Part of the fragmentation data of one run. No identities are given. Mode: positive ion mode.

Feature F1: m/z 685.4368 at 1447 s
{685.4368, 1000}.

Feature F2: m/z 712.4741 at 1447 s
{712.4753, 1000}, {227.2017, 37}, {309.2788, 37}, {678.4607, 34}, {678.9648, 24}, {307.2644, 18}, {265.9640, 12}, {129.9878, 12}.

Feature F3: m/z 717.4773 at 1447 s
{717.4777, 1000}, {663.5693, 43}, {227.2014, 35}, {309.2802, 20}, {70.0649, 18}, {645.4020, 14}, {110.0970, 12}, {637.4078, 12}.

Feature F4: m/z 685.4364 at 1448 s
{685.4365, 1000}.

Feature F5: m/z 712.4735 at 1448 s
{712.4736, 1000}, {227.2012, 27}, {309.2796, 23}, {307.2649, 18}, {678.4619, 17}, {129.9878, 15}.

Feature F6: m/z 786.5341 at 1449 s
{124.0874, 1000}, {122.0969, 499}, {327.0786, 220}, {607.3914, 157}, {663.4546, 118}, {664.4597, 67}, {608.3959, 64}, {123.1004, 58}, {551.3307, 51}, {125.0902, 49}, {729.5734, 42}, {717.4774, 35}, {383.1419, 34}, {495.2642, 34}.

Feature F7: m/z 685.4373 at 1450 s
{685.4366, 1000}.

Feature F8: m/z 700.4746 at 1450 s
{700.4738, 1000}, {226.9520, 54}, {90.9775, 40}, {698.9573, 36}, {698.4561, 31}, {624.3985, 28}.

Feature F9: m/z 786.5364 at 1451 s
{124.0874, 1000}, {122.0966, 509}, {327.0788, 181}, {663.4521, 123}, {607.3918, 114}, {125.0905, 81}, {123.0993, 55}, {551.3292, 53}, {251.0474, 47}, {664.4580, 46}.

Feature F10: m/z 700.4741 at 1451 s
{700.4742, 1000}, {226.9523, 58}, {698.9591, 40}, {698.4583, 39}, {362.9258, 32}, {90.9766, 17}.

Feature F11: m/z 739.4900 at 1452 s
{739.4902, 1000}, {265.9637, 54}, {129.9886, 28}, {227.2015, 24}, {226.9521, 23}.

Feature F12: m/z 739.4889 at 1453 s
{739.4903, 1000}, {227.2004, 40}, {265.9633, 25}, {685.5499, 23}, {659.4177, 20}, {309.2800, 20}, {226.9514, 16}, {129.9873, 15}.

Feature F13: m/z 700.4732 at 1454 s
{700.4741, 1000}, {226.9527, 120}, {362.9271, 79}, {90.9772, 54}.

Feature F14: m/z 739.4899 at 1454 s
{739.4894, 1000}, {227.2007, 40}, {226.9510, 21}, {309.2784, 17}, {667.4114, 16}, {265.9629, 15}, {659.4164, 15}, {667.9166, 14}, {659.9202, 12}.

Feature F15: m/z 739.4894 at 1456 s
{739.4886, 1000}, {667.4149, 40}, {265.9633, 26}, {90.9767, 25}, {667.9120, 25}, {659.4161, 23}, {227.2011, 22}, {659.9174, 19}, {737.5795, 18}.

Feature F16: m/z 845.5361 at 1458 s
{777.5484, 1000}, {778.5518, 504}, {779.5536, 143}.

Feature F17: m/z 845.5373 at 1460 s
{777.5500, 1000}, {778.5532, 475}, {779.5554, 124}.

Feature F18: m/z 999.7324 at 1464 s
{999.7327, 1000}.

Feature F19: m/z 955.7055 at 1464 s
{955.7076, 1000}.

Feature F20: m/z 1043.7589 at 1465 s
{1043.7600, 1000}.

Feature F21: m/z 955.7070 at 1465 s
{955.7071, 1000}.

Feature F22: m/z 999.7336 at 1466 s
{999.7333, 1000}, {717.4763, 13}.

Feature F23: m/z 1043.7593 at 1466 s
{1043.7584, 1000}.

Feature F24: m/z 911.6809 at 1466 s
{911.6795, 1000}, {777.5465, 28}.

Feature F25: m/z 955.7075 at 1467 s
{955.7069, 1000}.

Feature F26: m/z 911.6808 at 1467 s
{911.6807, 1000}, {777.5515, 24}, {778.5547, 13}.

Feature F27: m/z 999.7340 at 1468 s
{999.7330, 1000}, {997.7816, 22}.

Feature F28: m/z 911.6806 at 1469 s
{911.6799, 1000}, {777.5490, 60}, {778.5527, 22}.

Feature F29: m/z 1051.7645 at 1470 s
{1051.7651, 1000}, {769.5088, 23}, {771.5243, 20}, {772.5250, 12}.

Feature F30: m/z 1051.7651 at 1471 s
{1051.7639, 1000}, {769.5074, 15}, {771.5245, 13}, {770.5104, 7}, {772.5274, 7}, {843.5413, 7}.

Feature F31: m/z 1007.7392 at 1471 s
{1007.7386, 1000}, {727.4970, 7}, {725.4786, 6}.

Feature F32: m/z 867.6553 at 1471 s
{867.6544, 1000}.

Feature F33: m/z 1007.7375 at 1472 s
{1007.7375, 1000}, {727.4959, 5}, {725.4822, 5}.

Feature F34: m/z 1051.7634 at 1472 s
{1051.7646, 1000}, {771.5245, 12}, {769.5080, 10}, {772.5260, 6}, {770.5117, 5}.

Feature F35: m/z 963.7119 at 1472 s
{963.7122, 1000}.

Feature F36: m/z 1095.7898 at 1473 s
{1095.7903, 1000}, {813.5336, 25}, {815.5477, 24}, {814.5351, 17}, {816.5563, 13}.

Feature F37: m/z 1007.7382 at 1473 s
{1007.7386, 1000}, {727.4974, 12}, {725.4819, 11}, {799.5180, 6}, {797.5043, 5}.

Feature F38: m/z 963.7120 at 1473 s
{963.7112, 1000}, {681.4529, 6}, {683.4738, 5}.

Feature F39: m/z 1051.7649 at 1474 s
{1051.7642, 1000}, {769.5093, 13}, {771.5219, 11}, {772.5255, 9}, {770.5122, 7}, {841.5332, 6}.

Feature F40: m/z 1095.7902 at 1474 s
{1095.7903, 1000}, {813.5311, 34}, {815.5491, 30}.

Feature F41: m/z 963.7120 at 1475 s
{963.7122, 1000}.

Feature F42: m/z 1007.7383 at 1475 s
{1007.7367, 1000}, {727.4940, 8}, {725.4830, 7}.

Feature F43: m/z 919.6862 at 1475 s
{919.6846, 1000}.

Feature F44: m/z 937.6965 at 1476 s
{937.6951, 1000}, {935.6568, 74}.

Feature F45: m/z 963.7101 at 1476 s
{963.7113, 1000}, {683.4708, 7}.

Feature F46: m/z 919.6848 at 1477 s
{919.6846, 1000}.

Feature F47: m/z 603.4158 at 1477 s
{603.4163, 1000}.

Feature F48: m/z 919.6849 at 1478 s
{919.6850, 1000}.

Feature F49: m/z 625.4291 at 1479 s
{625.4293, 1000}, {622.9328, 23}, {623.5346, 15}, {115.0874, 11}, {70.0646, 10}.

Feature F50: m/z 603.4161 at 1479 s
{603.4163, 1000}.

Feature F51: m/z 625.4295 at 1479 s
{625.4289, 1000}, {622.9315, 14}, {115.0868, 10}, {623.5355, 9}, {70.0649, 8}, {351.3022, 6}, {369.3130, 5}.

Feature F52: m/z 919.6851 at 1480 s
{919.6843, 1000}.

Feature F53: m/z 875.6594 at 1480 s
{875.6593, 1000}.

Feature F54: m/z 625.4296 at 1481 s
{625.4293, 1000}, {623.5347, 7}, {622.9326, 5}, {70.0651, 5}, {115.0866, 5}.

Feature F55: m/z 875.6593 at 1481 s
{875.6581, 1000}.

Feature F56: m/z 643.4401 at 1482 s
{643.4393, 1000}, {309.2788, 27}, {255.2330, 19}.

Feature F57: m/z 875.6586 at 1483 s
{875.6580, 1000}.

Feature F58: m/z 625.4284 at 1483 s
{625.4285, 1000}, {623.5342, 11}, {70.0651, 10}, {115.0869, 8}, {351.2999, 7}.

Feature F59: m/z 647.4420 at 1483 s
{647.4420, 1000}, {70.0649, 18}, {644.9433, 14}, {115.0868, 13}, {645.5169, 8}, {116.0709, 8}, {645.4452, 7}, {309.2788, 7}, {395.3275, 7}, {377.3160, 6}.

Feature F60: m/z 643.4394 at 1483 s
{643.4394, 1000}, {309.2790, 52}, {307.2630, 21}, {310.2818, 13}.

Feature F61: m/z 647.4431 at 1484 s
{647.4425, 1000}, {70.0652, 15}, {115.0873, 12}, {644.9460, 11}, {309.2798, 11}, {307.2642, 10}, {395.3284, 7}, {377.3163, 6}.

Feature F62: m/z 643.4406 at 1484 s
{643.4397, 1000}, {309.2798, 60}, {307.2640, 37}, {310.2830, 14}, {255.2324, 12}.

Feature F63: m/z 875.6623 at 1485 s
{875.6583, 1000}.

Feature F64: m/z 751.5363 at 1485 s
{751.5339, 1000}, {647.4427, 208}, {647.9435, 192}, {648.4457, 102}, {495.2938, 56}, {648.9472, 37}, {691.5919, 29}.

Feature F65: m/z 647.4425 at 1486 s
{647.4432, 1000}, {309.2805, 11}, {70.0652, 9}, {307.2640, 7}, {115.0869, 7}, {644.9453, 6}.

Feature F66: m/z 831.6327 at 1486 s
{831.6339, 1000}.

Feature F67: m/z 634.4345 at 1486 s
{634.4353, 1000}, {226.9517, 38}, {90.9764, 23}, {632.4363, 21}, {283.2640, 16}.

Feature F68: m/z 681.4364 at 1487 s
{647.4426, 1000}, {647.9446, 720}, {648.4464, 321}, {648.9474, 97}.

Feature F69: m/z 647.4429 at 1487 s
{647.4427, 1000}, {309.2788, 12}, {70.0651, 9}, {115.0869, 8}, {307.2634, 6}, {377.3167, 6}.

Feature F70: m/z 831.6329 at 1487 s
{831.6331, 1000}.

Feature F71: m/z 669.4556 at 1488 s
{669.4565, 1000}, {634.4360, 23}, {666.9536, 16}, {307.2639, 14}, {309.2811, 13}, {634.9354, 13}.

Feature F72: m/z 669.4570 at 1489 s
{669.4559, 1000}, {309.2800, 15}, {666.9568, 13}, {307.2646, 9}, {634.9380, 6}.

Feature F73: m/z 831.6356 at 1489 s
{831.6335, 1000}.

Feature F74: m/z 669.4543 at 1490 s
{669.4551, 1000}, {307.2632, 17}, {309.2798, 16}, {666.9578, 8}, {310.2828, 7}.

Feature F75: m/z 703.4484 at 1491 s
{669.4552, 1000}, {669.9569, 812}, {670.4587, 356}, {670.9592, 99}, {671.4623, 44}.

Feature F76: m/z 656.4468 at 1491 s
{656.4473, 1000}, {654.4518, 68}.

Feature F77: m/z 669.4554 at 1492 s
{669.4553, 1000}, {309.2798, 19}, {307.2644, 13}, {666.9597, 8}.

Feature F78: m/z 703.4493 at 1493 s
{669.4554, 1000}, {669.9576, 780}, {670.4588, 332}, {670.9589, 104}.

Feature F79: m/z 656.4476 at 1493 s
{656.4476, 1000}, {654.4514, 85}, {283.2621, 20}.

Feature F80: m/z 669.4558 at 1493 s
{669.4553, 1000}, {309.2794, 18}, {307.2643, 14}, {666.9558, 6}, {310.2832, 5}.

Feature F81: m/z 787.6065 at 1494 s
{787.6052, 1000}, {669.4526, 74}, {669.9575, 34}.

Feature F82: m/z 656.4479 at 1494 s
{656.4469, 1000}, {654.4507, 73}.

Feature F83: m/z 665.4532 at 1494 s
{665.4520, 1000}, {309.2791, 156}, {307.2639, 89}, {310.2838, 29}, {663.4660, 26}, {255.2329, 25}, {308.2672, 24}, {95.0860, 19}.

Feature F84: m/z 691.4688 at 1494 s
{691.4678, 1000}, {656.9469, 31}, {656.4482, 30}, {309.2809, 17}.

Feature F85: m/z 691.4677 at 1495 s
{691.4687, 1000}, {656.4447, 19}, {309.2789, 17}, {656.9470, 14}, {307.2643, 11}, {310.2815, 9}.

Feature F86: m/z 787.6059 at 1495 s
{787.6060, 1000}, {669.4580, 18}.

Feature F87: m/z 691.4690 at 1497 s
{691.4680, 1000}, {309.2795, 23}, {307.2640, 18}, {688.9722, 7}, {310.2825, 5}.

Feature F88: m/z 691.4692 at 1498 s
{691.4683, 1000}, {309.2801, 24}, {307.2643, 23}, {310.2842, 10}, {688.9705, 7}.

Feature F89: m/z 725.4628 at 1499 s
{691.4679, 1000}, {691.9697, 754}, {692.4709, 332}, {692.9745, 110}.

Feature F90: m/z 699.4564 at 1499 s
{699.4550, 1000}, {669.4533, 71}.

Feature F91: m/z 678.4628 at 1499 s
{678.4609, 1000}, {676.4645, 69}, {283.2637, 21}.

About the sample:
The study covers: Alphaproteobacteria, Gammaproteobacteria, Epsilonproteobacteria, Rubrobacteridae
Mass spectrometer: maXis
Extract: acetone extract of biomass
Material: bacterial cells
Method: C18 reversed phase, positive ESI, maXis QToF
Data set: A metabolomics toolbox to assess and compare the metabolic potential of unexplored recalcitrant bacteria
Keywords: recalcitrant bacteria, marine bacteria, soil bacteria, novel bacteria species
